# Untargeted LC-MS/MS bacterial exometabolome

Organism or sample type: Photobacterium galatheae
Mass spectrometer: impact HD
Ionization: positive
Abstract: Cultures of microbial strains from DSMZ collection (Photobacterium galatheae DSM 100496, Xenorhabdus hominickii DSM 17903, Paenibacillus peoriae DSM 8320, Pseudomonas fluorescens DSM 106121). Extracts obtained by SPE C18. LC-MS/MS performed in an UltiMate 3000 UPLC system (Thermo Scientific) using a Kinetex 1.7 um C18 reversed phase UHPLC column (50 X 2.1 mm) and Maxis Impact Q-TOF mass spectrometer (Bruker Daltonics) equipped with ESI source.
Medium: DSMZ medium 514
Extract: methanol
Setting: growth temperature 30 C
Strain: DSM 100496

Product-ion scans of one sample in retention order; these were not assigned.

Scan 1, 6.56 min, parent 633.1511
- above 50% of base peak: 633.1505
- below 15%: 184.8595 223.0391 284.9926 299.0459 355.0598 356.0584 357.0580 358.0609 361.0153

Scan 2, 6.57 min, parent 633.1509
- above 50% of base peak: 633.1516
- below 15%: 184.8598 223.0404 224.0437 299.0465 301.0425 355.0578 356.0583 357.0551 361.0178

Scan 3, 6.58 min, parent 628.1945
- above 50% of base peak: 223.0403 299.0452 355.0579
- 15-50%: 225.0185 284.9930 300.0465 356.0590 357.0570 359.0152 371.0912

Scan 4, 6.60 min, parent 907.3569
- above 50% of base peak: 907.3570
- below 15%: 124.0464 125.0529 184.8605 247.1421 768.4848 886.3872 887.3735 905.5358 905.5803

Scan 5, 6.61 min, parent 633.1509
- above 50% of base peak: 633.1507
- 15-50%: 329.2296 357.0560
- below 15%: 223.0406 224.0398 225.0202 299.0430 300.0463 356.0561 358.0594

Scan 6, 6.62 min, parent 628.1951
- above 50% of base peak: 223.0400 299.0480 355.0587
- 15-50%: 225.0226 284.9939 356.0597 357.0560 359.0146
- below 15%: 167.0237 371.0908

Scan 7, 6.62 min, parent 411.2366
- above 50% of base peak: 329.2297
- 15-50%: 330.2350
- below 15%: 104.9482 123.0031 166.9751 184.8561 185.8624 186.9658 221.0880 409.1660

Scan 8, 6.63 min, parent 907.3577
- above 50% of base peak: 907.3568
- below 15%: 119.0460 124.0472 247.1454 515.2017 650.2053 809.3483 886.3812 887.3748

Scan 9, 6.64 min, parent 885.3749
- above 50% of base peak: 119.0458 767.2927 885.3765
- 15-50%: 649.2155 689.2443 768.2983 807.3230 808.3313
- below 15%: 120.0493 690.2487

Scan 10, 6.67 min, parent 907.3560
- above 50% of base peak: 907.3577
- below 15%: 95.0410 124.0470 184.8612 515.1934 764.5351 767.4952 769.3071 886.3806 887.3677

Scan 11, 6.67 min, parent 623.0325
- above 50% of base peak: 540.0035 623.0315
- 15-50%: 475.9881 477.9835 558.0142
- below 15%: 331.9379 393.9596 413.9702 415.9682 455.9802

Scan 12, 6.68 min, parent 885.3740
- above 50% of base peak: 119.0459 885.3737
- 15-50%: 649.2084 689.2435 767.2939 768.2843 807.3260 808.3359
- below 15%: 690.2564 748.4890

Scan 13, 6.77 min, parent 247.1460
- above 50% of base peak: 124.0478
- 15-50%: 148.0513
- below 15%: 104.9510 107.0194 125.0521 165.0849 184.8603

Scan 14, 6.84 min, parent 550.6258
- above 50% of base peak: 550.6266
- below 15%: 184.8600 185.8642 242.8238 296.1038 298.3337 346.7739 347.7713 511.2889 547.3989

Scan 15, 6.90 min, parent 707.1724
- above 50% of base peak: 707.1712
- below 15%: 184.8619 299.0458 300.0493 301.0423 357.0582 360.0165 549.4872 563.5004 571.4739

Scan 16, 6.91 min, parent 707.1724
- above 50% of base peak: 707.1708
- below 15%: 120.9257 223.0415 299.0455 356.0605 357.0573 358.0546 359.0206 361.0092 549.4846

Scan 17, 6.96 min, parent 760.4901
- above 50% of base peak: 760.4905
- below 15%: 167.9491 185.9619 299.1807 327.2143 413.1989 441.2307 478.2229 506.2639 717.4492

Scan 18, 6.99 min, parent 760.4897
- above 50% of base peak: 760.4899
- below 15%: 167.9489 185.9613 299.1828 327.2156 413.1989 441.2305 478.2225 506.2553 717.4479

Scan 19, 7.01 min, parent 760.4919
- above 50% of base peak: 760.4906
- below 15%: 167.9499 185.9631 327.2119 413.1977 441.2294 478.2272 479.2298 506.2569 717.4484

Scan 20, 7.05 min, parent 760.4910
- above 50% of base peak: 760.4913
- below 15%: 167.9499 185.9621 327.2144 413.2007 441.2318 478.2264 479.2240 506.2571 717.4490

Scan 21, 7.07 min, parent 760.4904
- above 50% of base peak: 760.4908
- below 15%: 167.9501 185.9625 327.2137 413.1970 414.1975 441.2306 478.2253 506.2588 717.4503

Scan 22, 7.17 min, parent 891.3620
- above 50% of base peak: 891.3610
- below 15%: 415.1361 416.1339 499.1987 712.4980 760.4760 761.4835

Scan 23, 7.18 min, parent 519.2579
- above 50% of base peak: 519.2572
- below 15%: 104.9518 123.0748 184.8592 186.9677 279.0995 503.2199 516.4438 517.3863 517.4514

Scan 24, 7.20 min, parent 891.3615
- above 50% of base peak: 891.3621
- below 15%: 184.8619 392.2051 415.1368 416.1475 499.1955 588.5603 685.4366 760.4932 889.6276

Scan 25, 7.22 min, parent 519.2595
- above 50% of base peak: 519.2575
- below 15%: 123.0014 128.9226 151.0385 184.8628 186.9663 444.3757 516.4479 517.3627 517.4607

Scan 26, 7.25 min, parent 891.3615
- above 50% of base peak: 891.3614
- below 15%: 132.9529 163.9738 181.0545 184.8661 415.1302 760.4932 761.4956 807.5219 889.6216

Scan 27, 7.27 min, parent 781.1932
- above 50% of base peak: 781.1901
- below 15%: 223.0399 299.0427 301.0447 355.0597 357.0560 361.0178 371.0868 373.0886 779.4887

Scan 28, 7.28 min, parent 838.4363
- above 50% of base peak: 760.4916
- 15-50%: 173.0482 464.1204 575.5043 685.4412 761.4952
- below 15%: 480.1159 777.3943 802.4221 820.4177

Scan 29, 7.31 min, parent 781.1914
- above 50% of base peak: 781.1931
- below 15%: 123.0039 299.0583 346.7812 355.0565 357.0656 435.2865 692.4663 693.4731 777.5549

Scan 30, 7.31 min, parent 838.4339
- above 50% of base peak: 760.4872
- 15-50%: 173.0491 245.9026 575.4992 761.4921
- below 15%: 184.8601 227.8887 464.1151 492.1586 802.4197

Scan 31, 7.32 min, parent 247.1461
- above 50% of base peak: 124.0487
- 15-50%: 148.0529
- below 15%: 80.8994 83.0095 104.9485 107.0194 125.0488 165.0858 166.9763 184.8601

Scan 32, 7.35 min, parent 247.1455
- above 50% of base peak: 124.0481
- 15-50%: 148.0517 184.8618
- below 15%: 83.0118 104.9483 125.0512 165.0812 166.9761

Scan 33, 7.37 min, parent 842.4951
- above 50% of base peak: 760.4897
- 15-50%: 761.4923
- below 15%: 155.0382 167.9500 184.8617 228.9571 519.2576 576.4969 762.4984 803.4021

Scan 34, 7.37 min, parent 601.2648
- above 50% of base peak: 519.2585
- 15-50%: 520.2612
- below 15%: 184.8611 186.9688 266.8740 337.0988 521.2612 599.3286 599.4483 599.5095

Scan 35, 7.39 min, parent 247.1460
- above 50% of base peak: 124.0484
- 15-50%: 148.0534
- below 15%: 80.8997 83.0114 107.0186 125.0524 149.0609 165.0863 166.9805 184.8596

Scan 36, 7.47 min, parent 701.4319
- above 50% of base peak: 701.4328
- below 15%: 225.0191 262.8476 459.2015 553.4559 683.4213 698.4858 699.4120 699.4562 699.5447

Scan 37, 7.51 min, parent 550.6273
- above 50% of base peak: 550.6265
- below 15%: 123.0038 123.0777 132.9503 175.0028 184.8613 298.3296 300.3436 345.1466 548.6117

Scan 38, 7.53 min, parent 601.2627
- above 50% of base peak: 519.2577
- 15-50%: 520.2637
- below 15%: 107.9231 184.8579 193.0585 313.1468 521.2604 543.4396 599.4600 599.5092

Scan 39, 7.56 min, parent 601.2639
- above 50% of base peak: 519.2586
- 15-50%: 520.2611
- below 15%: 104.9494 184.8589 186.9697 254.9551 269.1315 337.0967 599.3145 599.5009

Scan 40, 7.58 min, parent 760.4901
- above 50% of base peak: 760.4888
- below 15%: 100.0678 167.9487 185.9618 327.2123 413.1964 441.2326 478.2248 589.4802 718.4514

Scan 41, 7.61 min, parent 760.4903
- above 50% of base peak: 760.4926
- below 15%: 100.0686 167.9484 185.9592 299.1780 327.2141 413.1960 478.2250 589.4811 717.4611

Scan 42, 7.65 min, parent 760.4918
- above 50% of base peak: 760.4904
- below 15%: 100.0668 167.9467 185.9600 327.2130 413.2001 441.2345 478.2233 506.2570 589.4806

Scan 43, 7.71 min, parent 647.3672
- above 50% of base peak: 647.3637
- below 15%: 123.0020 176.0353 184.8613 337.0911 587.5446 644.5325 644.6276 645.4273 645.5288

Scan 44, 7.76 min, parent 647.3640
- above 50% of base peak: 647.3646
- below 15%: 132.9494 175.0042 183.0352 184.8606 337.0901 587.5416 608.4170 645.4431 645.5062

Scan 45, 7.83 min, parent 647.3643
- above 50% of base peak: 647.3648
- 15-50%: 608.4211
- below 15%: 176.0356 193.0558 337.0937 559.5119 587.5477 609.4339 644.5352 645.5016

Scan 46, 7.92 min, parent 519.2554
- above 50% of base peak: 519.2548
- below 15%: 80.8977 104.9492 123.0025 123.0773 186.9651 293.1174 517.3266 517.3682 517.4147

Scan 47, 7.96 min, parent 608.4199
- above 50% of base peak: 608.4181
- below 15%: 104.9482 179.0368 184.8579 186.9681 237.0849 341.1361 349.1394 605.3340 605.4142

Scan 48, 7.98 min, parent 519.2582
- above 50% of base peak: 519.2568
- below 15%: 104.9527 123.0789 153.0172 175.0047 335.2100 444.3775 516.3690 517.2831 517.4640

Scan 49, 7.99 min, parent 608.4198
- above 50% of base peak: 608.4205
- below 15%: 124.9804 162.0186 186.9657 235.0776 293.1216 295.1364 605.3715 605.4202 606.5348

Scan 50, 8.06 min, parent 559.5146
- above 50% of base peak: 559.5161
- below 15%: 184.8620 186.9658 189.0235 205.0549 237.0909 519.2598 556.4810 557.2999 557.4336

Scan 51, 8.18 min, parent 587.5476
- above 50% of base peak: 587.5481
- 15-50%: 585.4485
- below 15%: 80.8987 104.9497 263.1425 293.1579 329.1411 365.1426 455.2243 519.2573

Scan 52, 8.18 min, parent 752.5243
- above 50% of base peak: 575.5051 597.4839 598.4880 695.4626
- 15-50%: 120.9271 177.9963 576.5001 685.4353 696.4703 752.5228

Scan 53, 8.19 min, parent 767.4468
- above 50% of base peak: 685.4385 686.4419
- below 15%: 102.0848 104.9501 186.9705 198.9494 519.2592 687.4418 695.5431 765.5513

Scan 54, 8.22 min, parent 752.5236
- above 50% of base peak: 575.5014 597.4847 695.4658
- 15-50%: 120.9288 177.9948 576.5049 598.4874 685.4334 696.4736 752.5204

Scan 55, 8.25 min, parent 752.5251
- above 50% of base peak: 575.5020 597.4851 685.4391 695.4608
- 15-50%: 177.9952 576.5048 598.4852 686.4395 696.4662 752.5211

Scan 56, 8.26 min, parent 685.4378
- above 50% of base peak: 685.4379

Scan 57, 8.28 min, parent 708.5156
- above 50% of base peak: 495.2627 551.3264 607.3899 608.3951 663.4540
- 15-50%: 496.2652 552.3294 664.4567
- below 15%: 439.1910 665.4581

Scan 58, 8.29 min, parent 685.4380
- above 50% of base peak: 685.4380

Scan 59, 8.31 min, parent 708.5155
- above 50% of base peak: 495.2612 551.3277 607.3933 663.4561
- 15-50%: 439.1959 496.2687 552.3300 608.3950 664.4587
- below 15%: 609.4006

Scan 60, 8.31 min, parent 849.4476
- above 50% of base peak: 685.4376 686.4418
- below 15%: 104.9495 132.9497 186.9665 189.0221 191.0022 687.4454 688.4511 703.4589
